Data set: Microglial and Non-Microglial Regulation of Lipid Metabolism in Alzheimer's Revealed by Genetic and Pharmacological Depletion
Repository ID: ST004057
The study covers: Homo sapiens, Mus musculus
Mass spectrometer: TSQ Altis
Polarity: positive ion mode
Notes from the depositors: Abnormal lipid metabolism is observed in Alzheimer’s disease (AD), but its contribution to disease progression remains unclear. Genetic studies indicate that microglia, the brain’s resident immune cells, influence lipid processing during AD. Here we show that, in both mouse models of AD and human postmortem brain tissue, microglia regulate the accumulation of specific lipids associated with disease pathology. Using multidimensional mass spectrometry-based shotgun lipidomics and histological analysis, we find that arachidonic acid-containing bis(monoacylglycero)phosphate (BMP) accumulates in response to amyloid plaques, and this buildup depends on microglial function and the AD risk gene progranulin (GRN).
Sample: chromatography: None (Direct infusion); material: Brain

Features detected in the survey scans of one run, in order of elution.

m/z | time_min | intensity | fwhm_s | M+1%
982.5 | 1.00 | 3.0e5 | 288 | -
894.5 | 1.00 | 3.0e5 | 282 | -
955.4 | 1.00 | 2.8e5 | 245 | -
924.4 | 1.00 | 2.6e5 | 255 | -
647.7 | 1.00 | 2.6e5 | 255 | -
911.8 | 1.00 | 2.6e5 | 247 | -
655.0 | 1.00 | 2.5e5 | 246 | -
872.7 | 1.00 | 2.4e5 | 246 | -
893.8 | 1.00 | 2.4e5 | 251 | -
944.6 | 5.02 | 5.4e5 | 251 | -
755.2 | 5.02 | 4.4e5 | 246 | -
706.6 | 5.02 | 4.1e5 | 248 | -
620.7 | 5.02 | 2.5e5 | 255 | -
884.0 | 5.04 | 3.3e5 | 247 | -
708.0 | 5.04 | 2.5e5 | 257 | -
984.0 | 5.04 | 2.4e5 | 247 | -
938.5 | 5.06 | 3.3e5 | 283 | -
828.8 | 5.06 | 2.6e5 | 3 | -
911.5 | 5.07 | 3.5e5 | 6 | -
710.5 | 5.07 | 3.3e5 | 294 | -
688.7 | 5.07 | 2.9e5 | 5 | -
943.3 | 5.08 | 4.0e5 | 5 | -
758.7 | 5.08 | 3.1e5 | 252 | -
699.0 | 5.08 | 2.9e5 | 4 | -
852.5 | 5.10 | 5.4e5 | 19 | -
909.5 | 5.11 | 4.7e5 | 6 | -
685.3 | 5.14 | 2.7e5 | 22 | -
746.6 | 5.15 | 3.8e5 | 15 | -
880.7 | 5.16 | 3.0e5 | 8 | -
619.2 | 5.16 | 2.6e5 | 10 | -
996.5 | 5.19 | 5.2e5 | 8 | -
654.7 | 5.19 | 2.8e5 | 10 | -
753.0 | 5.20 | 3.6e5 | 14 | -
730.2 | 5.20 | 3.1e5 | 14 | -
921.6 | 5.20 | 2.6e5 | 6 | -
700.7 | 5.22 | 3.8e5 | 8 | -
645.6 | 5.22 | 3.4e5 | 20 | -
663.4 | 5.23 | 4.4e5 | 34 | -
636.1 | 5.23 | 3.3e5 | 7 | -
662.6 | 5.23 | 2.9e5 | 10 | -
727.7 | 5.23 | 2.9e5 | 18 | -
621.1 | 5.24 | 2.7e5 | 6 | -
638.5 | 5.26 | 2.4e5 | 6 | -
773.5 | 5.27 | 3.2e5 | 26 | -
874.6 | 5.27 | 3.1e5 | 22 | -
960.2 | 5.27 | 2.7e5 | 5 | 93
877.3 | 5.27 | 2.7e5 | 3 | -
932.4 | 5.27 | 2.5e5 | 11 | -
824.2 | 5.28 | 3.2e5 | 7 | -
888.8 | 5.28 | 2.6e5 | 11 | -
613.2 | 5.30 | 2.5e5 | 15 | -
604.1 | 5.31 | 4.0e5 | 5 | -
917.5 | 5.31 | 3.5e5 | 5 | -
608.3 | 5.32 | 2.8e5 | 302 | -
896.5 | 5.34 | 4.5e5 | 294 | -
777.6 | 5.34 | 4.1e5 | 18 | -
908.4 | 5.34 | 2.8e5 | 22 | -
903.5 | 5.35 | 3.3e5 | 14 | -
994.6 | 5.35 | 2.4e5 | 34 | -
981.6 | 5.38 | 3.1e5 | 4 | -
646.5 | 5.38 | 2.4e5 | 71 | -
747.7 | 5.39 | 3.2e5 | 18 | -
907.6 | 5.39 | 3.0e5 | 9 | -
641.5 | 5.39 | 2.4e5 | 19 | -
780.7 | 5.40 | 8.8e5 | 7 | -
625.3 | 5.40 | 4.3e5 | 38 | -
647.1 | 5.40 | 2.7e5 | 21 | -
640.5 | 5.42 | 3.3e5 | 48 | -
641.2 | 5.42 | 3.2e5 | 11 | -
637.0 | 5.42 | 2.6e5 | 6 | -
702.7 | 5.42 | 2.4e5 | 14 | -
753.6 | 5.43 | 5.7e5 | 293 | -
604.1 | 5.44 | 4.3e5 | 4 | -
780.0 | 5.46 | 3.6e5 | 7 | -
658.4 | 5.46 | 2.9e5 | 10 | -
827.7 | 5.46 | 2.8e5 | 7 | -
858.1 | 5.46 | 2.6e5 | 8 | -
623.3 | 5.46 | 2.5e5 | 15 | -
726.4 | 5.47 | 5.4e5 | 9 | 41
866.5 | 5.47 | 3.9e5 | 20 | -
863.5 | 5.47 | 3.1e5 | 37 | -
611.8 | 5.47 | 2.5e5 | 10 | -
700.1 | 5.47 | 2.5e5 | 8 | -
909.7 | 5.48 | 3.7e5 | 12 | -
689.9 | 5.48 | 3.2e5 | 5 | -
689.0 | 5.48 | 2.9e5 | 7 | -
921.7 | 5.48 | 2.4e5 | 13 | -
754.7 | 5.50 | 4.3e5 | 6 | -
805.9 | 5.50 | 2.8e5 | 19 | -
638.3 | 5.50 | 2.5e5 | 16 | -
690.7 | 5.50 | 2.5e5 | 275 | -
843.3 | 5.50 | 2.4e5 | 8 | -
644.9 | 5.51 | 4.2e5 | 3 | -
860.1 | 5.51 | 3.3e5 | 10 | -
646.0 | 5.51 | 3.0e5 | 19 | -
753.8 | 5.52 | 5.3e5 | 6 | -
858.8 | 5.52 | 3.3e5 | 4 | -
919.6 | 5.52 | 2.4e5 | 23 | -
751.5 | 5.54 | 3.1e5 | 41 | -
978.3 | 5.54 | 2.9e5 | 22 | -
